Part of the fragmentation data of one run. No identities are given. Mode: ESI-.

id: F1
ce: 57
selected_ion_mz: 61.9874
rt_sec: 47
MZ: [51.9882,61.9874]
y: [1,100]

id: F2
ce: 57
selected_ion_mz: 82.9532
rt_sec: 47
MZ: [66.9583,82.9533]
y: [12,100]

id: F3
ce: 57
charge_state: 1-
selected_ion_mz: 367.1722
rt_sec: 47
MZ: [56.0266,90.9211,104.9477,139.0918,177.1745,178.8661,183.0820,199.8490]
y: [21,17,20,42,17,19,100,20]

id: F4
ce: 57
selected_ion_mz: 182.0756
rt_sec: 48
MZ: [108.0449,138.0550,138.0855,182.0753]
y: [9,25,93,100]

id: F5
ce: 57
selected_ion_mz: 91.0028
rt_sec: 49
MZ: [51.9266,66.9713,76.0030]
y: [100,84,84]

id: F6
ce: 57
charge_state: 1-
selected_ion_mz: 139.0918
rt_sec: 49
MZ: [60.6263,62.3656,86.2333,89.0893,119.9578,134.5458,139.0920]
y: [12,12,12,11,13,12,100]

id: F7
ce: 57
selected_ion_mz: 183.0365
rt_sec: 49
MZ: [139.0918]
y: [100]

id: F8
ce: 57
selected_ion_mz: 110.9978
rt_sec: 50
MZ: [91.3741]
y: [100]

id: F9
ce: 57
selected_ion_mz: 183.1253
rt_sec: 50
MZ: [139.0918]
y: [100]

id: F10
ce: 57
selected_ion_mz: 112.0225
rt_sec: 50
MZ: [60.2184,60.5980,64.9881,68.2488,75.3781,81.1381,103.5835,112.0230]
y: [5,5,5,6,6,6,7,100]

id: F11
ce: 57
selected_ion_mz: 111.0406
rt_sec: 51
MZ: [63.3693,70.7719,75.6735,82.7210]
y: [100,86,83,82]

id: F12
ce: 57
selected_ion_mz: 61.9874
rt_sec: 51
MZ: [61.9874]
y: [100]

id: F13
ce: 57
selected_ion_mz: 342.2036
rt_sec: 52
MZ: [107.0354,116.0711,129.1028,134.0465,296.0830,342.2038]
y: [8,7,12,100,8,29]

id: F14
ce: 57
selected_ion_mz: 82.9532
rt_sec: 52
MZ: [66.9583,82.9533]
y: [12,100]

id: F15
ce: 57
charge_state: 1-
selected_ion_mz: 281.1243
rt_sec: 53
MZ: [114.0756,148.1005,149.0444,152.9723,265.0262]
y: [87,81,100,95,95]

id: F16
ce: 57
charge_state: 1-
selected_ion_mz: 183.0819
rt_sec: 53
MZ: [139.0918,183.0820]
y: [83,100]

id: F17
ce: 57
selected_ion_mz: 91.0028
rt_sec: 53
MZ: [66.7813,71.4049,74.2689,75.4139]
y: [100,95,85,83]

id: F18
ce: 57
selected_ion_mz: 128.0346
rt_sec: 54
MZ: [79.9560,128.0345]
y: [8,100]

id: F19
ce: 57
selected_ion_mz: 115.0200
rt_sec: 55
MZ: [52.2299,52.7208,55.4267,61.5461,63.6234,68.9946,115.0202]
y: [12,11,11,11,11,20,100]

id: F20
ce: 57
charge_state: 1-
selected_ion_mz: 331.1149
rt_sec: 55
MZ: [89.0235,213.9057]
y: [100,4]

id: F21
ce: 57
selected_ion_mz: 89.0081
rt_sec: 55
MZ: [70.0378,71.0127,87.0077]
y: [28,100,49]

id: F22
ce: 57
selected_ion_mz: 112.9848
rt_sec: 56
MZ: [68.9948,112.9847]
y: [100,4]

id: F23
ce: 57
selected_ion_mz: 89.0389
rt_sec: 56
MZ: [53.7535,61.1239,71.0128,87.0080]
y: [53,57,100,88]

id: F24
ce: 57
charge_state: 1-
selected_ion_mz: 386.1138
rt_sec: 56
MZ: [65.1728,89.0235,104.9387,142.5475,166.4142,212.4249,251.1195,272.6066]
y: [46,100,42,41,41,46,42,45]

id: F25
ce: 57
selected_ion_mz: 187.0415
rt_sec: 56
MZ: [71.0128,115.0200,187.0414]
y: [3,69,100]

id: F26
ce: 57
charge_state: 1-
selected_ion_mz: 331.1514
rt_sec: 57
MZ: [89.0235,241.1183]
y: [100,11]

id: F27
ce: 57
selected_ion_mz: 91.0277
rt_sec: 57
MZ: [53.9959,58.0583,59.9798,67.0332,68.9209,69.9793,70.9333,70.9902,73.9134,74.1093,76.9520,79.0775,89.0334,91.0277]
y: [4,4,4,3,4,4,5,4,4,4,4,4,4,100]

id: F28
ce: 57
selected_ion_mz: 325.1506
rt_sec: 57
MZ: [54.4064,60.3060,89.0236,212.0640]
y: [11,14,100,13]

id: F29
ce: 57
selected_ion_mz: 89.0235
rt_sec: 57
MZ: [60.8903,89.0235]
y: [3,100]

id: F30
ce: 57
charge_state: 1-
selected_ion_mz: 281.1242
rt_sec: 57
MZ: [52.5246,61.9874,84.9251,169.8237]
y: [14,100,11,14]

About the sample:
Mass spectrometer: Thermo Q Exactive HF hybrid Orbitrap
Sample: material: bacterial growth medium; dose: 20 µM; treatment: Alprazolam; run type: medium control; medium: Brain Heart Infusion; sample source: bacterial growth media
Dataset: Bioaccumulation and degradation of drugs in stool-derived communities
